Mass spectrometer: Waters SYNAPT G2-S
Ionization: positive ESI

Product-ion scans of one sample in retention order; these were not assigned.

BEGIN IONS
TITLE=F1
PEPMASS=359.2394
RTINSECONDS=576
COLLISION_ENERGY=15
359.2375 999
328.9635 113
254.9592 109
301.2047 97
326.9641 95
105.0693 78
269.2967 69
268.2963 66
211.1454 61
119.0877 59
344.3224 54
200.8636 52
321.1501 50
238.0937 47
264.9799 47
296.9176 43
191.1134 39
184.8918 38
END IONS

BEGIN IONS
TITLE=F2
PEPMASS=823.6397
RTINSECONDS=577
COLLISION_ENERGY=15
823.6386 999
567.3955 45
541.3877 44
247.1307 29
568.4083 23
599.4990 18
578.5155 13
444.1096 12
542.3914 11
679.1841 11
577.5129 11
742.1357 9
121.1001 9
542.3746 8
742.7160 7
599.4899 7
230.1917 7
696.9174 7
END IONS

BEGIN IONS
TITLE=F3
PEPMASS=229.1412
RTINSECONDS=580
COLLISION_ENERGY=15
148.0878 999
121.0867 649
169.0808 616
229.1447 612
174.1285 583
211.0966 566
153.0581 500
174.1009 483
149.0827 433
109.0751 383
156.0714 379
201.0458 333
176.9842 316
119.0599 300
130.0383 300
198.1086 300
217.1804 300
134.0379 250
END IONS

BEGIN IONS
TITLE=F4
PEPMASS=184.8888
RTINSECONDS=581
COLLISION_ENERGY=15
169.1052 999
168.1262 633
127.0547 566
157.0874 533
169.0778 500
END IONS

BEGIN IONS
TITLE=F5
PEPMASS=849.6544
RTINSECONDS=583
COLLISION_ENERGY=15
849.6540 999
567.3958 91
567.4065 53
568.4068 42
569.4089 29
247.1317 28
622.3183 16
835.3597 14
149.1378 13
625.4801 12
201.1673 11
505.2382 11
247.1248 11
626.5270 11
691.4356 11
576.6534 10
248.1308 10
803.0709 10
END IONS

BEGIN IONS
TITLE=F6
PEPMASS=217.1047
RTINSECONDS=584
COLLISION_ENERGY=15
217.1043 999
174.9037 416
185.1125 333
204.1478 333
121.0876 291
158.0984 270
204.0792 260
115.0537 237
156.0824 237
122.0737 229
179.0027 208
205.0858 208
121.0755 198
118.8755 166
132.0833 156
END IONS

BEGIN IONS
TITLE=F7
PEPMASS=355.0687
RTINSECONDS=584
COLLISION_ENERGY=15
250.9641 999
266.9959 899
251.9698 681
205.0473 573
341.0158 526
326.9629 510
208.0435 464
268.0000 449
289.1753 402
176.9839 387
285.0537 387
138.1361 356
317.1993 356
231.1211 340
199.0964 325
337.1430 325
282.9424 309
159.1062 294
END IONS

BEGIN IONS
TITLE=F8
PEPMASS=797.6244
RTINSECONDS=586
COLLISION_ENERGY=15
797.6251 999
541.3796 74
331.0168 33
361.6991 31
542.3881 26
541.3948 25
361.1422 24
165.2120 22
680.9867 20
754.0194 20
540.8569 19
475.4090 19
788.8005 19
669.4367 19
242.0763 18
332.7333 18
388.2552 18
446.8176 18
END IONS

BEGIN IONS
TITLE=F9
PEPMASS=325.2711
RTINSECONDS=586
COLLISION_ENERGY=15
244.8571 999
199.9941 842
254.9842 803
258.2207 685
215.0246 666
110.0837 646
200.8667 529
149.0613 470
299.0843 470
276.1432 469
325.2715 442
273.1683 411
281.8574 411
244.1281 392
252.9648 392
254.0469 392
238.1361 372
308.9506 353
END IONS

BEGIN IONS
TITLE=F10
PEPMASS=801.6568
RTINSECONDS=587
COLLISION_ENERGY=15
545.4206 999
801.6486 900
519.4045 510
129.0716 353
520.4069 290
546.4271 262
393.8500 189
711.3491 189
545.4071 166
546.4163 163
520.3608 160
161.1319 156
599.6714 156
629.5392 151
294.2031 142
320.8681 142
538.8157 142
508.7419 137
END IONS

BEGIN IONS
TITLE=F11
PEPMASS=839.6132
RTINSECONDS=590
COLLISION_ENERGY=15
839.6152 999
557.5564 130
149.1183 99
748.0199 99
265.2570 96
447.7874 88
794.8783 86
523.4737 82
185.1974 79
605.9550 79
598.4858 79
674.8700 76
824.6288 73
237.2099 73
345.7840 73
613.4719 73
328.8143 71
380.2519 71
END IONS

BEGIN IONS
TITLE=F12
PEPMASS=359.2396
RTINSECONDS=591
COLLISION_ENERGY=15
359.2413 999
326.9614 370
326.9680 135
285.1423 82
327.9591 77
234.9477 75
328.9675 75
252.9804 73
341.0106 73
338.1076 68
292.2085 59
309.9335 59
272.9651 57
296.9189 57
298.9075 55
346.9738 55
225.9373 52
184.8896 50
END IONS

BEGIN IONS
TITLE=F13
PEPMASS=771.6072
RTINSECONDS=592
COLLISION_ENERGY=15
771.6036 999
515.3656 165
489.3547 143
578.9548 99
179.1826 82
629.4646 77
627.5374 68
500.9746 65
678.5773 60
467.3730 58
504.6993 56
482.0259 55
769.6274 55
226.9535 51
357.2032 51
281.2230 48
475.4975 48
516.4859 46
END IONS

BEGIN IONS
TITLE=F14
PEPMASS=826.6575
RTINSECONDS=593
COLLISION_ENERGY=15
826.6506 999
824.6656 252
824.6522 231
783.3069 197
545.4032 156
545.4217 151
464.3149 143
601.5106 119
603.5374 105
773.6669 97
542.3839 96
524.5096 94
757.6151 86
759.6609 86
772.3218 86
573.4491 78
613.7600 77
546.4153 76
END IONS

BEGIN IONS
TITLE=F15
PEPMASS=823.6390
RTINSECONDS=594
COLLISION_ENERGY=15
823.6384 999
567.4001 52
541.3860 41
577.5155 35
599.4897 29
543.3951 18
542.3843 13
474.3148 11
248.1342 11
568.4003 11
770.4843 10
247.1308 10
326.2735 9
821.0512 8
569.4071 8
591.8200 8
543.3860 8
603.5372 8
END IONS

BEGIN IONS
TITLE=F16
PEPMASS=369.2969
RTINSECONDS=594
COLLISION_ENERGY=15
369.2971 999
266.9959 142
250.9678 137
326.9626 135
117.0715 129
355.0707 124
224.9430 116
109.0988 116
234.9811 108
366.9350 103
327.9612 103
257.2252 98
310.1854 98
336.7614 98
229.7769 95
328.9583 92
307.1590 90
273.2453 84
END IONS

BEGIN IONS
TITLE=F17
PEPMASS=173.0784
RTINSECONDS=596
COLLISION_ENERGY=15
158.0974 999
144.0812 932
111.9940 704
137.0971 645
166.8101 590
116.0594 545
137.0910 514
102.0363 500
145.0875 477
136.0887 432
106.0669 409
130.0654 386
161.1222 341
134.0692 318
157.0409 318
END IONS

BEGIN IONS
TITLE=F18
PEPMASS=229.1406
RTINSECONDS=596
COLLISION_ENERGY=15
168.0798 999
129.0579 848
148.0876 698
189.1130 641
197.0998 603
229.1388 588
174.0867 584
229.1445 510
142.0849 452
208.1129 452
178.1674 434
191.0014 434
209.0166 434
130.0645 358
160.1113 358
194.0948 358
186.0981 339
174.1020 320
END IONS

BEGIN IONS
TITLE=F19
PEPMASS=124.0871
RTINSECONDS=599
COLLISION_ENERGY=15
106.7140 999
END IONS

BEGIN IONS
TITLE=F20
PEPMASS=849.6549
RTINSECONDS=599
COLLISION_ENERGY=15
849.6548 999
567.4008 158
568.3979 38
247.1299 25
569.4065 20
603.5307 16
762.2000 15
625.5184 14
551.4550 13
605.5466 10
568.4213 10
731.5046 10
595.4332 10
105.0689 9
429.0865 9
606.5630 9
740.0583 9
715.3879 9
END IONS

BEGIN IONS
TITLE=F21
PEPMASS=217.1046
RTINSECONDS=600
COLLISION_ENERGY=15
217.1071 999
159.1031 767
122.0974 594
146.0676 521
133.0995 478
174.0983 425
115.0586 420
159.0950 390
148.0748 376
206.8927 362
146.0823 333
158.0965 319
161.0943 319
135.0889 304
162.1276 304
174.0926 300
150.0766 290
160.0999 275
END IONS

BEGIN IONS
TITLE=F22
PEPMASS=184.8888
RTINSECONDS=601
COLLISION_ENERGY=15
137.1136 999
116.0491 958
154.0653 874
147.0692 791
113.0699 774
171.0918 703
130.0646 688
123.9622 666
143.1549 624
171.0867 545
END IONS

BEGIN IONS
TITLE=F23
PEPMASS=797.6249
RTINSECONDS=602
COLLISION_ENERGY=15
797.6219 999
515.3669 61
761.2233 30
541.3798 29
225.7863 28
542.3837 26
516.3735 24
716.9121 24
381.2669 23
767.1402 23
124.1441 23
580.5179 22
628.6849 22
231.8575 21
247.1292 20
191.8757 20
277.2814 20
521.9954 20
END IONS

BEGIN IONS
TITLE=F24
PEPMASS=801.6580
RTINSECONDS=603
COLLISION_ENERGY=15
545.4177 999
171.1187 438
546.4187 396
519.4028 281
577.5238 236
135.1185 208
105.0699 193
578.5199 185
520.4042 159
519.4131 157
189.1249 145
465.3414 144
442.0876 132
436.8463 125
209.2412 122
799.6360 122
599.5112 119
320.8626 113
END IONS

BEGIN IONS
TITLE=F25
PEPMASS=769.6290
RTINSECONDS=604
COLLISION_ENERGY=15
769.6373 999
769.6233 705
506.0615 218
430.4800 197
267.0948 190
595.7583 176
443.1338 169
221.0856 162
657.7888 155
466.3975 145
519.4371 145
562.1896 138
600.5063 138
465.1334 128
655.7073 124
495.4396 117
465.3737 114
659.9982 111
END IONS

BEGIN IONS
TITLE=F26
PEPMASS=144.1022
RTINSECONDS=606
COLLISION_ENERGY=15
105.9556 999
113.8573 866
114.9224 750
103.9386 597
103.9559 592
144.1036 577
102.9049 558
129.0695 500
140.8887 442
127.0223 366
113.8871 346
138.1153 346
126.0149 327
116.0347 308
128.1439 308
129.0187 308
140.9435 302
102.9995 289
END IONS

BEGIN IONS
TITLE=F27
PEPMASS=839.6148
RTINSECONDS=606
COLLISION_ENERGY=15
839.6132 999
292.1893 113
591.5189 102
568.3049 93
795.1193 92
526.4148 86
749.0887 86
465.3454 83
543.4425 79
587.4631 79
604.5683 79
613.4651 75
246.1911 74
319.2224 74
342.2719 66
580.9161 66
751.7758 66
762.8073 66
END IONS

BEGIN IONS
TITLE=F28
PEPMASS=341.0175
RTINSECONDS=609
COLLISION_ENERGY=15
212.1056 999
259.1161 891
297.1684 847
118.0669 695
326.9642 674
301.0728 630
261.0630 608
177.1391 565
243.1212 521
245.0795 521
228.0872 500
296.9160 500
184.1060 478
250.8855 456
128.0622 434
280.1055 434
324.9822 434
267.9948 348
END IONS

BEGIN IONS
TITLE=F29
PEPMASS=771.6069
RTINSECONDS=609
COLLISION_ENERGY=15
771.6076 999
573.4866 130
769.6203 122
467.3625 74
487.3642 73
433.9629 59
277.1791 50
151.0970 46
497.3403 45
615.7930 44
490.3572 42
226.9480 42
660.0831 41
489.3498 41
714.0071 39
207.0992 36
294.9403 34
769.9752 34
END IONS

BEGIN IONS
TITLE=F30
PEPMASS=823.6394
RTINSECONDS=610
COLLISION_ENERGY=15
823.6396 999
541.3847 83
567.3993 79
542.3851 23
599.5009 21
247.1287 15
568.4121 14
568.3971 12
553.4637 12
449.6578 11
577.5071 11
569.4035 9
519.4063 9
545.4230 8
737.1623 8
577.5208 7
620.0856 7
561.6364 7
END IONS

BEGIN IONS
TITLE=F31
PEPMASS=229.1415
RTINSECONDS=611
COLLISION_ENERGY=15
147.0903 999
148.0877 796
144.0843 721
149.0801 684
187.0953 647
124.0524 518
155.0249 518
189.1126 518
214.1064 500
213.1030 481
124.0876 444
193.9417 426
128.0635 389
119.0586 370
172.0868 370
170.0987 369
216.2405 314
125.0930 296
END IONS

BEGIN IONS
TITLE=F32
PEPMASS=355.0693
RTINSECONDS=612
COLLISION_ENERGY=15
250.9664 999
266.9974 913
326.9592 449
222.9362 406
271.1518 332
279.0915 283
267.0061 269
286.1249 265
285.0074 259
355.0732 259
189.1997 222
324.9847 222
316.9179 209
192.9792 197
211.1158 197
147.1191 185
103.0779 177
268.0030 166
END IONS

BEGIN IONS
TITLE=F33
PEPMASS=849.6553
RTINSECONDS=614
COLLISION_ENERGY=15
849.6544 999
567.3998 97
568.4008 73
626.5102 24
248.1288 22
247.1294 21
605.5447 18
534.8763 16
603.5275 15
121.1000 15
121.1042 14
805.1354 14
834.8170 14
546.4199 13
317.2548 12
523.4725 12
595.4290 12
625.5143 12
END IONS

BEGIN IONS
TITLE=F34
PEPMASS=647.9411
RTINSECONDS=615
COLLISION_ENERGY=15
221.0851 999
429.0809 562
327.3288 475
283.2597 462
633.3899 462
305.0902 450
470.9253 412
378.7701 375
490.3495 375
108.1352 362
184.8897 350
440.2696 300
484.3646 300
429.4115 287
392.2425 275
569.3770 275
341.0196 262
495.4455 250
END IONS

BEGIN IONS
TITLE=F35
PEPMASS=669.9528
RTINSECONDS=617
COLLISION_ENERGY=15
305.2655 999
402.3923 749
352.1871 724
285.1088 699
622.0380 699
551.5098 549
590.8324 549
440.3116 524
514.5063 524
516.0419 524
221.0822 500
621.8574 500
482.4263 475
635.4192 475
311.2984 450
599.5859 450
166.0515 425
283.2684 425
END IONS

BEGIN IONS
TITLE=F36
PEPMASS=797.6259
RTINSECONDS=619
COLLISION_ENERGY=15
797.6263 999
541.3895 117
249.7840 61
748.5546 42
135.1176 39
517.3875 38
785.1342 36
761.6745 34
601.0961 32
370.4096 32
430.6886 32
109.1057 31
635.3111 30
105.8566 28
197.2040 28
374.3397 28
404.4348 28
617.5087 27
END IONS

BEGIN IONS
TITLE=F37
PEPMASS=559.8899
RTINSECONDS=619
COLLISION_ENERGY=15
538.8231 999
341.7975 982
184.8814 932
421.1010 799
362.2509 732
503.9420 732
537.6453 583
184.8924 516
209.1114 516
474.3033 516
326.1711 483
342.9805 483
380.1313 483
206.9943 466
332.0549 466
458.9726 416
382.2296 400
515.6942 400
END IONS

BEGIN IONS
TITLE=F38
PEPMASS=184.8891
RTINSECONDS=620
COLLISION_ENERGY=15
172.0990 999
142.0766 718
153.8353 648
134.0957 624
172.0860 624
168.0663 593
147.0755 500
129.0660 468
157.0728 468
END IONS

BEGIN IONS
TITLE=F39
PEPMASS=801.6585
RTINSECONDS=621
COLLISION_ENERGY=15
545.4120 999
545.4261 988
801.6638 781
519.4028 695
546.4150 509
577.5167 484
207.1378 259
520.4137 246
593.6924 237
467.2779 217
161.0918 207
544.3887 207
464.1926 202
587.7454 196
545.3023 181
618.1854 181
546.4374 171
600.5777 171
END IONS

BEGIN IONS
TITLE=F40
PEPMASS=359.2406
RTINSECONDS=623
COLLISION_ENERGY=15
359.2401 999
351.8010 163
158.0333 82
235.1554 81
319.3589 73
326.9662 73
327.9655 60
297.9189 57
278.1370 51
230.8260 49
163.0740 49
296.9159 48
328.9637 48
264.1727 44
306.0925 42
344.0269 38
268.9992 38
253.0267 37
END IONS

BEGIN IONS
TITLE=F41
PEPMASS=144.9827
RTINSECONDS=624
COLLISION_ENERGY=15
129.0595 999
103.9583 839
104.9591 668
131.0590 639
END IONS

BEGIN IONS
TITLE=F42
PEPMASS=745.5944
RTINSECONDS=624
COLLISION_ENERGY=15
745.5984 999
698.4793 85
706.5923 77
338.8391 75
601.5193 75
389.3349 68
439.3848 68
368.8604 66
404.2270 60
282.8306 58
503.3697 58
504.7975 54
448.4583 52
520.8172 52
279.9738 50
472.1675 50
743.5644 48
447.3434 46
END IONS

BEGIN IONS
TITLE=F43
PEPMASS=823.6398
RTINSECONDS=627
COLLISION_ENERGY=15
823.6378 999
567.3997 52
541.3837 44
542.3842 21
568.4001 15
577.4984 12
567.3863 9
600.4949 9
247.1296 9
769.9171 8
569.4012 8
578.5138 7
801.6146 6
542.3983 6
599.5002 6
336.2733 5
265.2556 5
END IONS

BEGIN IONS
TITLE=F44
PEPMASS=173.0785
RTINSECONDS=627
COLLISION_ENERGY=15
144.0816 999
158.0957 929
118.0625 891
118.1213 481
160.0887 460
159.1055 445
173.0786 400
131.0633 387
144.0768 317
117.0687 290
132.0824 271
END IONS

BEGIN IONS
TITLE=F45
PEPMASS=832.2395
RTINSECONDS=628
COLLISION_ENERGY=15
281.0495 999
221.0842 801
355.0658 669
355.0742 465
266.9994 312
324.9865 188
283.0470 162
593.1602 156
282.0452 136
309.2733 125
256.1145 122
520.4181 119
750.4292 119
467.3146 112
207.0338 111
400.9829 108
357.0670 105
401.9833 100
END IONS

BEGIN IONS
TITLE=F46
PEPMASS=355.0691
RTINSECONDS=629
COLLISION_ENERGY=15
250.9664 999
326.9625 852
324.9886 647
138.0949 419
149.0702 390
326.9675 334
281.1373 285
235.0850 276
240.9499 276
156.0796 238
176.1073 238
183.7970 238
103.0735 219
296.9194 209
314.9266 209
173.0764 190
269.9749 162
269.9905 162
END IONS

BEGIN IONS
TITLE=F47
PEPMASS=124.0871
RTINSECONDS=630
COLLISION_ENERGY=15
124.0848 999
103.8848 376
104.0428 329
106.9092 282
117.0332 223
105.8632 210
101.0772 165
116.0721 165
END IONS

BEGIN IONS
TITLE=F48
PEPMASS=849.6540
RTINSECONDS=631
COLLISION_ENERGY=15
849.6528 999
567.4022 125
568.3963 49
604.5341 48
247.1296 30
559.6866 21
603.5289 20
436.0410 18
625.5058 17
603.4991 17
591.4948 16
785.6281 16
534.4860 15
568.4113 15
700.4871 14
604.5583 12
107.0875 12
220.1148 12
END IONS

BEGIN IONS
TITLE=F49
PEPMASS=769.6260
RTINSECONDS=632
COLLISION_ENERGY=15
769.6304 999
465.3947 99
489.3862 86
625.5178 64
488.3844 49
495.4084 44
497.9102 40
495.4322 39
738.5483 39
515.3909 36
577.0468 35
646.5787 35
180.0011 34
235.9536 31
511.3342 29
640.4761 29
608.5409 27
731.6296 27
END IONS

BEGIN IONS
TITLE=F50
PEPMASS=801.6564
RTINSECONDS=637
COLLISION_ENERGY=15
801.6534 999
545.4207 644
519.4047 480
577.5179 470
520.4034 244
161.1342 124
171.1184 120
546.4260 112
189.1256 108
549.4183 92
191.1792 77
213.0871 73
578.5155 73
235.1426 67
411.3128 67
506.3895 65
516.3662 61
301.1472 59
END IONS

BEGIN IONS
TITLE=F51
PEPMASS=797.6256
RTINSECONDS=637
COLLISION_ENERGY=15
797.6214 999
542.3908 50
541.4016 50
520.4451 47
541.3751 45
493.3810 44
630.3239 38
795.6411 38
661.4536 34
515.3663 32
760.6885 31
699.2635 30
641.4174 30
247.1300 28
542.4250 27
439.2177 25
659.7126 25
551.4743 25
END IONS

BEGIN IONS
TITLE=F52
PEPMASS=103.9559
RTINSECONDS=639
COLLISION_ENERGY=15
100.3863 999
END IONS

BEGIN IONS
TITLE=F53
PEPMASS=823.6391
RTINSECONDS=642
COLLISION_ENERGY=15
823.6402 999
567.3992 85
541.3838 74
247.1294 35
577.5179 30
568.4071 18
545.4183 16
542.3922 14
600.5034 11
599.4993 8
121.1021 8
543.4009 7
468.9710 7
723.3839 7
541.4120 6
345.3333 6
368.0716 6
432.9382 6
END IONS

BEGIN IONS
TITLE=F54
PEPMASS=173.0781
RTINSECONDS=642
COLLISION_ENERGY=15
117.0546 999
160.0891 610
158.0982 559
143.0723 542
119.0710 525
130.0636 457
132.0711 406
131.0735 390
158.0621 339
157.0861 332
119.0901 332
132.0839 322
147.1150 322
101.0325 288
142.0769 271
133.0849 254
141.0584 254
156.0550 254
END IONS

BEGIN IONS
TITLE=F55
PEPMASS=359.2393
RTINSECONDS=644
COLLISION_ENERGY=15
359.2398 999
326.9675 290
245.0979 117
341.0183 81
325.9854 55
340.1642 55
163.0724 53
133.1034 40
314.2049 36
198.0687 34
296.9130 34
327.9823 34
342.0159 34
177.0984 32
255.1635 32
262.7501 32
298.1165 30
327.9615 30
END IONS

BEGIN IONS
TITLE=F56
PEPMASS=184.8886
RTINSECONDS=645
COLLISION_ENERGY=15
169.0745 999
143.0888 500
171.0925 500
136.9391 375
END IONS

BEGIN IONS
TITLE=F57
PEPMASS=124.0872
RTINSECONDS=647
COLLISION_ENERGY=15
124.0867 999
114.0804 196
120.9557 196
111.9440 185
108.8706 170
109.9003 165
END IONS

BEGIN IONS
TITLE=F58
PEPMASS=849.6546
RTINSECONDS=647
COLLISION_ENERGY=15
849.6543 999
567.4059 121
568.4076 63
567.3918 41
603.5342 31
657.9884 23
569.4122 21
595.4271 17
247.1339 16
247.1285 15
490.3916 14
606.5389 13
761.3259 10
542.3983 10
581.5883 10
591.4921 10
760.5146 9
497.6721 9
END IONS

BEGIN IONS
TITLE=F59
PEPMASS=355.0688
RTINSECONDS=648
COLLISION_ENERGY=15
324.9903 999
324.9834 980
266.9957 758
268.9942 738
250.9704 516
222.9302 482
326.9738 435
103.0734 381
223.9379 302
328.0050 292
340.0392 269
161.0968 268
264.9818 258
336.2297 235
314.2081 213
329.0027 213
326.9616 210
256.9377 202
END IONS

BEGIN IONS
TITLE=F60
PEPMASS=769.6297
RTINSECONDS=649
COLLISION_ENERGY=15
769.6326 999
489.3583 219
165.0471 178
687.2770 168
626.5203 147
135.1212 137
265.2544 137
592.6227 137
489.3652 128
441.2910 125
688.2382 125
495.4428 122
465.3929 115
213.0523 106
579.5356 105
496.4018 102
528.6069 100
495.3973 97
END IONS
